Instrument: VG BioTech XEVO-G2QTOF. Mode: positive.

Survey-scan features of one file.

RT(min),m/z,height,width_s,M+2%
14.42,147.934,1.2e2,3,-
14.45,146.939,2.2e2,4,-
14.46,97.970,2.7e2,4,-
14.46,186.980,1.2e2,5,-
14.46,187.967,1.2e2,4,-
14.47,97.967,2.8e2,3,-
14.48,139.962,2.5e2,8,-
14.49,184.986,2.9e2,3,-
14.49,89.940,1.5e2,6,-
14.49,164.952,1.4e2,3,-
14.50,161.972,1.3e2,3,-
14.50,106.993,1.3e2,6,-
14.51,145.926,2.6e2,5,-
14.51,96.957,1.7e2,2,-
14.51,156.964,1.8e2,3,-
14.52,154.968,1.9e2,3,-
14.53,235.877,1.3e2,2,-
14.54,182.962,1.4e2,4,-
14.54,97.969,2.5e2,7,-
14.54,146.938,2.0e2,8,-
14.55,303.881,1.3e2,2,-
14.55,99.081,1.2e2,2,-
14.55,130.008,1.6e2,3,-
14.56,223.065,1.7e2,3,-
14.56,154.963,1.2e2,2,-
14.56,136.949,1.9e2,5,-
14.57,142.959,3.5e2,19,-
14.57,149.931,1.6e2,2,-
14.57,136.956,1.4e2,4,-
14.57,106.992,1.1e2,4,-
14.58,187.957,1.7e2,3,-
14.58,153.124,1.3e2,4,-
14.61,171.993,1.9e2,5,-
14.62,139.959,1.5e2,4,-
14.62,164.944,1.5e2,4,-
14.62,149.930,1.3e2,3,-
14.62,184.984,2.9e2,5,-
14.62,130.008,1.9e2,3,-
14.62,182.961,1.6e2,4,-
14.62,187.963,1.4e2,4,-
14.63,136.955,1.2e2,1,-
14.63,258.884,1.7e2,4,-
14.64,96.960,2.2e2,2,-
14.64,161.969,2.1e2,2,-
14.64,136.951,2.2e2,3,-
14.64,145.954,1.2e2,3,-
14.65,158.006,2.0e2,5,-
14.67,158.002,3.1e2,7,-
14.67,96.960,2.4e2,6,-
14.67,146.934,1.6e2,9,-
14.67,130.011,1.4e2,2,-
14.67,164.948,1.1e2,2,-
14.68,142.960,2.2e2,5,-
14.70,139.962,3.3e2,13,-
14.70,161.969,1.9e2,3,-
14.70,187.961,1.7e2,8,-
14.70,136.946,1.3e2,5,-
14.70,154.965,1.2e2,4,-
14.70,128.970,1.3e2,4,-
14.71,149.932,1.5e2,6,-
14.72,142.954,1.3e2,9,-
14.72,140.996,1.2e2,5,-
14.72,112.954,1.4e2,5,-
14.72,96.962,1.1e2,4,-
14.76,97.971,1.9e2,4,-
14.76,182.960,1.3e2,4,-
14.77,106.993,1.5e2,3,-
14.77,208.943,1.3e2,4,-
14.78,107.947,1.5e2,6,-
14.78,169.977,1.2e2,10,-
14.79,154.968,1.5e2,2,-
14.80,145.954,1.8e2,3,-
14.80,275.892,1.5e2,2,-
14.81,158.003,3.0e2,10,-
14.82,133.950,1.4e2,2,-
14.82,131.970,1.2e2,3,-
14.83,146.936,2.2e2,2,-
14.83,241.883,1.5e2,4,-
14.83,148.978,1.2e2,5,-
14.86,202.951,1.3e2,3,-
14.86,182.962,1.2e2,2,-
14.86,145.954,2.0e2,4,-
14.87,161.971,1.4e2,6,-
14.90,146.937,1.8e2,4,-
14.91,143.960,3.5e2,4,-
14.91,163.965,1.3e2,3,-
14.92,102.013,1.5e2,6,-
14.92,145.930,3.0e2,8,-
14.92,114.969,1.1e2,2,-
14.93,182.964,1.7e2,2,-
14.94,142.955,1.2e2,4,-
14.95,156.967,2.2e2,7,-
14.97,143.957,3.0e2,7,-
